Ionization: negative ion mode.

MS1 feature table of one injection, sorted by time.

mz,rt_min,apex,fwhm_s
478.122,6.54,2.1e1,5
183.017,6.54,1.3e1,4
543.337,6.56,1.0e1,4
792.294,6.56,6.3e0,4
147.896,6.56,5.5e0,6
102.950,6.57,3.2e1,6
174.877,6.57,1.3e1,4
563.319,6.57,1.0e1,7
112.986,6.57,8.1e0,3
117.936,6.58,2.1e1,4
262.869,6.58,1.3e1,3
492.114,6.59,2.8e1,8
575.315,6.59,8.1e0,6
134.993,6.60,1.4e1,4
492.098,6.60,1.7e1,4
145.939,6.60,1.2e1,4
543.318,6.60,1.2e1,5
805.330,6.60,9.1e0,6
607.164,6.61,2.4e1,7
102.953,6.62,3.0e1,13
125.931,6.63,6.1e0,3
147.893,6.63,5.1e0,6
144.926,6.64,1.4e1,8
178.985,6.64,1.2e1,4
123.903,6.65,6.1e0,6
619.335,6.66,1.3e1,2
112.988,6.66,9.1e0,3
128.937,6.66,5.1e0,4
218.871,6.67,1.4e1,5
262.861,6.67,1.1e1,7
103.930,6.68,1.1e1,5
645.270,6.69,2.8e1,5
146.944,6.69,2.0e1,6
134.994,6.69,1.5e1,5
125.881,6.69,9.1e0,5
206.981,6.70,3.0e1,3
101.936,6.70,9.2e0,5
341.115,6.70,5.1e0,5
490.125,6.71,4.8e1,4
663.293,6.71,7.1e0,4
534.078,6.71,2.4e1,6
103.924,6.71,1.6e1,3
476.111,6.72,1.6e1,3
534.069,6.73,1.9e1,4
352.856,6.73,1.0e1,6
603.337,6.75,2.4e1,4
448.084,6.75,6.1e0,4
535.083,6.76,1.1e1,4
262.871,6.76,1.0e1,6
118.936,6.76,1.0e1,4
491.129,6.77,1.0e1,3
183.020,6.77,1.4e1,17
190.927,6.77,1.3e1,6
645.261,6.78,1.8e1,3
125.873,6.78,9.1e0,4
114.934,6.78,8.1e0,5
229.032,6.78,6.1e0,4
127.873,6.78,5.1e0,5
114.949,6.79,9.1e0,5
625.230,6.79,7.1e0,5
101.942,6.80,1.5e1,5
103.922,6.81,1.8e1,7
134.988,6.81,1.3e1,6
125.935,6.82,8.1e0,4
165.911,6.82,5.5e0,5
162.985,6.83,1.4e1,7
174.887,6.84,1.1e1,3
134.899,6.84,5.5e0,4
445.148,6.85,1.6e1,4
135.910,6.85,8.1e0,3
617.295,6.85,5.6e0,4
479.254,6.86,4.5e1,4
480.266,6.86,1.4e1,5
476.114,6.86,1.0e1,4
112.986,6.86,9.1e0,4
622.176,6.88,5.1e0,3
178.981,6.88,1.6e1,9
190.935,6.89,1.4e1,6
218.869,6.91,1.1e1,5
146.941,6.92,1.8e1,3
103.927,6.93,1.6e1,3
134.989,6.93,1.4e1,3
125.932,6.93,1.1e1,6
115.924,6.94,3.6e1,19
352.862,6.94,8.9e0,3
112.990,6.94,7.1e0,10
186.877,6.94,5.1e0,4
143.110,6.95,5.1e0,4
102.953,6.96,3.2e1,12
173.876,6.97,1.7e1,6
101.952,6.97,7.1e0,5
178.977,6.98,1.1e1,10
144.925,6.99,1.0e1,4
187.864,6.99,7.1e0,8
125.929,7.00,1.3e1,8
137.012,7.01,4.6e1,47
134.897,7.01,7.1e0,6
136.891,7.01,6.1e0,6
144.929,7.02,1.8e1,3
114.937,7.02,1.0e1,2
118.998,7.03,8.1e0,7
162.987,7.04,2.0e1,6
104.932,7.04,6.1e0,8
183.016,7.04,1.7e1,14
156.899,7.04,5.1e0,4
206.979,7.05,3.4e1,24
190.934,7.05,1.3e1,4
172.862,7.05,8.1e0,4
143.990,7.06,5.1e0,5
103.924,7.10,1.8e1,6
100.933,7.10,2.6e1,6
145.933,7.10,1.8e1,11
101.943,7.11,1.1e1,5
118.993,7.11,7.1e0,5
147.898,7.11,6.1e0,4
176.868,7.12,5.1e0,4
144.928,7.15,1.6e1,3
125.876,7.15,7.3e0,5
205.126,7.15,7.1e0,4
104.931,7.15,5.1e0,3
162.900,7.16,6.1e0,4
146.943,7.19,1.9e1,12
171.934,7.19,7.0e0,4
677.117,7.20,9.1e0,4
173.877,7.22,1.7e1,6
134.990,7.22,1.6e1,13
183.015,7.22,1.2e1,5
135.904,7.22,5.1e0,4
178.982,7.23,2.0e1,8
118.993,7.23,1.2e1,5
101.946,7.24,7.7e0,5
137.011,7.25,3.6e1,7
102.951,7.27,3.5e1,20
206.977,7.27,3.4e1,4
144.928,7.27,2.0e1,7
100.938,7.27,1.9e1,6
173.876,7.31,1.5e1,2
134.993,7.32,1.7e1,3
242.179,7.34,3.9e1,7
162.985,7.34,1.8e1,8
190.931,7.34,1.4e1,4
476.112,7.36,1.9e1,6
477.112,7.36,1.1e1,4
165.909,7.36,6.1e0,9
183.020,7.37,1.3e1,5
112.989,7.37,8.1e0,5
144.928,7.37,2.1e1,4
114.941,7.37,9.1e0,6
117.933,7.39,2.4e1,20
125.932,7.39,1.9e1,7
173.875,7.39,1.7e1,3
174.878,7.39,1.5e1,5
125.877,7.39,9.1e0,4
503.315,7.39,8.1e0,5
118.937,7.39,8.1e0,3
172.872,7.40,9.1e0,4
114.935,7.41,1.2e1,4
190.933,7.41,1.2e1,5
135.907,7.41,1.0e1,6
217.869,7.41,7.1e0,4
100.936,7.42,2.8e1,27
1435.656,7.43,2.5e1,6
147.895,7.43,8.1e0,6
143.994,7.43,6.1e0,5
137.010,7.43,3.4e1,5
134.992,7.44,1.6e1,6
178.982,7.45,1.1e1,5
144.925,7.46,2.3e1,3
118.994,7.46,9.1e0,5
122.894,7.46,5.1e0,5
272.812,7.47,6.4e0,4
134.897,7.48,9.1e0,5
242.182,7.48,2.2e1,4
125.878,7.49,8.2e0,4
206.977,7.51,2.7e1,5
102.952,7.52,3.0e1,39
103.923,7.52,2.1e1,18
458.160,7.52,1.8e1,6
125.933,7.52,1.7e1,6
155.863,7.52,6.1e0,6
262.871,7.54,1.0e1,7
134.993,7.54,1.5e1,5
262.866,7.54,1.2e1,6
114.941,7.56,1.0e1,3
183.015,7.57,1.8e1,7
1436.637,7.57,1.4e1,4
174.882,7.57,1.4e1,7
144.924,7.58,2.7e1,3
190.931,7.58,1.2e1,7
135.908,7.58,8.0e0,3
173.876,7.59,2.3e1,7
587.338,7.59,8.1e0,4
100.937,7.62,3.0e1,8
1436.682,7.62,1.5e1,5
217.870,7.62,1.0e1,7
178.983,7.62,1.0e1,4
187.854,7.62,7.1e0,5
125.929,7.63,1.4e1,4
114.935,7.63,1.3e1,4
172.873,7.63,9.1e0,3
199.857,7.63,5.4e0,5
125.936,7.64,1.5e1,4
145.937,7.65,2.1e1,5
162.990,7.65,1.7e1,9
112.989,7.65,1.1e1,16
114.940,7.66,1.5e1,7
173.936,7.66,7.1e0,12
162.892,7.66,6.1e0,8
135.907,7.67,8.1e0,2
101.945,7.70,1.2e1,5
125.879,7.70,1.0e1,9
225.904,7.71,6.1e0,7
122.899,7.71,6.1e0,4
100.935,7.72,3.3e1,18
198.867,7.75,5.1e0,7
118.996,7.75,8.7e0,9
190.931,7.76,1.7e1,10
146.945,7.76,1.7e1,4
118.934,7.76,8.4e0,4
127.878,7.76,7.1e0,5
187.984,7.77,1.2e1,4
178.986,7.77,9.6e0,5
145.934,7.78,2.4e1,10
134.988,7.78,1.3e1,10
134.900,7.78,1.2e1,10
151.928,7.78,5.1e0,4
144.928,7.79,2.1e1,7
206.975,7.80,3.2e1,14
101.941,7.80,1.2e1,4
171.936,7.80,7.1e0,4
115.924,7.81,4.7e1,53
117.932,7.81,2.8e1,17
125.930,7.81,1.9e1,4
476.128,7.81,1.2e1,5
469.777,7.81,1.0e1,4
173.870,7.82,1.5e1,5
173.878,7.85,2.4e1,16
103.921,7.85,1.3e1,6
146.946,7.85,1.3e1,4
469.255,7.85,7.1e0,3
206.978,7.86,3.2e1,40
100.937,7.86,3.2e1,8
118.929,7.86,6.1e0,4
218.876,7.86,1.4e1,6
114.939,7.88,1.4e1,7
217.869,7.88,1.2e1,3
134.993,7.88,9.4e0,6
262.866,7.88,9.1e0,4
151.928,7.90,5.5e0,4
144.927,7.91,2.3e1,8
146.940,7.92,2.8e1,4
145.932,7.92,2.5e1,6
174.879,7.92,1.5e1,21
352.861,7.92,1.0e1,4
171.930,7.92,6.1e0,5
162.988,7.93,2.2e1,4
103.925,7.93,1.7e1,16
134.898,7.93,1.3e1,5
112.987,7.93,6.1e0,6
137.013,7.95,4.1e1,25
183.015,7.96,1.5e1,3
101.944,7.97,1.2e1,5
134.994,7.97,1.0e1,5
262.864,7.98,9.1e0,5
563.111,7.99,5.4e1,14
117.932,8.00,2.9e1,11
178.981,8.00,1.4e1,5
518.103,8.00,1.0e1,3
135.901,8.01,1.1e1,8
218.873,8.02,1.3e1,8
118.996,8.02,1.3e1,5
534.101,8.03,2.0e1,6
307.853,8.03,6.1e0,6
200.863,8.03,6.1e0,3
125.930,8.04,2.1e1,5
187.856,8.04,1.5e1,5
188.865,8.05,5.1e0,7
114.938,8.08,1.2e1,5
183.019,8.09,1.5e1,4
352.859,8.10,1.2e1,8
134.989,8.10,1.1e1,9
509.246,8.10,1.1e1,3
476.113,8.11,1.2e1,4
146.943,8.13,1.7e1,6
235.935,8.13,8.0e0,3
178.987,8.15,1.2e1,5
115.922,8.16,4.7e1,7
119.005,8.16,5.3e0,5
144.929,8.17,2.5e1,5
103.921,8.17,1.3e1,3
101.944,8.17,1.1e1,6
122.899,8.17,6.1e0,3
126.940,8.17,5.1e0,5
101.940,8.19,8.1e0,6
118.945,8.19,6.1e0,4
162.990,8.20,1.7e1,5
137.011,8.21,3.4e1,16
145.937,8.21,2.0e1,5
135.902,8.22,7.4e0,6
145.933,8.23,2.6e1,24
118.933,8.23,1.0e1,4
178.978,8.24,1.0e1,5
103.928,8.25,1.4e1,4
183.022,8.25,1.2e1,5
180.898,8.25,7.1e0,3
172.873,8.27,1.2e1,6
169.883,8.27,5.1e0,4
126.931,8.28,7.1e0,3
144.924,8.29,2.4e1,10
562.102,8.29,1.8e1,4
134.990,8.29,1.4e1,8
272.789,8.29,1.2e1,5
262.857,8.29,9.1e0,3
216.865,8.29,9.1e0,5
112.991,8.29,8.1e0,4
217.872,8.29,8.1e0,2
235.928,8.30,9.1e0,9
200.857,8.30,6.8e0,4
159.898,8.31,6.1e0,5
101.940,8.32,1.8e1,7
379.779,8.32,6.1e0,5
151.928,8.32,5.1e0,6
173.875,8.33,2.2e1,15
218.875,8.33,1.7e1,11
125.931,8.35,2.4e1,3
114.936,8.35,1.5e1,4
137.013,8.36,3.7e1,18
146.941,8.36,2.7e1,11
162.988,8.36,1.6e1,4
135.909,8.36,6.1e0,7
559.297,8.36,5.1e0,4
941.523,8.36,1.5e1,4
117.932,8.37,3.2e1,41
134.900,8.37,1.2e1,3
262.863,8.37,1.2e1,5
190.934,8.37,1.0e1,6
173.879,8.38,1.9e1,5
162.983,8.38,1.6e1,8
183.015,8.38,1.5e1,8
217.865,8.40,9.1e0,5
187.980,8.41,1.0e1,5
511.257,8.43,1.0e1,3
101.942,8.43,1.0e1,4
125.929,8.44,1.9e1,4
101.936,8.44,1.4e1,7
352.862,8.46,9.1e0,5
134.991,8.47,1.8e1,7
143.991,8.47,7.1e0,7
941.545,8.48,8.0e0,3
145.935,8.50,2.2e1,6
118.930,8.52,9.1e0,5
200.866,8.52,6.1e0,5
125.877,8.52,6.1e0,6
262.866,8.53,1.6e1,5
379.785,8.53,7.1e0,9
577.127,8.54,7.1e0,4
101.941,8.55,1.5e1,14
114.935,8.55,1.5e1,8
199.858,8.56,9.4e0,4
198.872,8.56,5.1e0,3
173.872,8.57,1.6e1,8
118.997,8.58,1.1e1,4
112.984,8.58,6.3e0,6
206.979,8.59,3.4e1,8
173.877,8.60,1.6e1,3
122.901,8.60,6.1e0,3
144.923,8.61,2.7e1,6
174.886,8.61,1.3e1,5
137.010,8.62,3.1e1,7
125.878,8.62,9.3e0,6
101.936,8.64,1.5e1,5
134.897,8.64,1.2e1,6
114.938,8.65,1.6e1,9
103.926,8.68,1.7e1,7
217.861,8.68,1.4e1,9
146.897,8.68,5.6e0,5
145.935,8.69,2.6e1,5
162.986,8.70,1.4e1,10
136.895,8.70,5.1e0,4
190.934,8.71,7.7e0,5
127.929,8.71,6.1e0,4
125.878,8.74,1.0e1,4
127.874,8.76,6.1e0,3
113.928,8.77,8.1e0,4
102.953,8.78,3.1e1,16
183.014,8.78,1.1e1,6
154.945,8.79,7.1e0,5
178.983,8.80,1.5e1,11
262.859,8.80,1.1e1,3
173.876,8.80,2.2e1,8
101.939,8.80,1.2e1,4
183.014,8.80,1.1e1,6
127.940,8.80,6.1e0,3
118.997,8.81,1.4e1,6
104.932,8.81,7.1e0,10
135.900,8.81,7.0e0,3
136.896,8.82,8.1e0,7
114.936,8.83,2.1e1,5
262.868,8.83,1.9e1,2
112.990,8.83,7.6e0,8
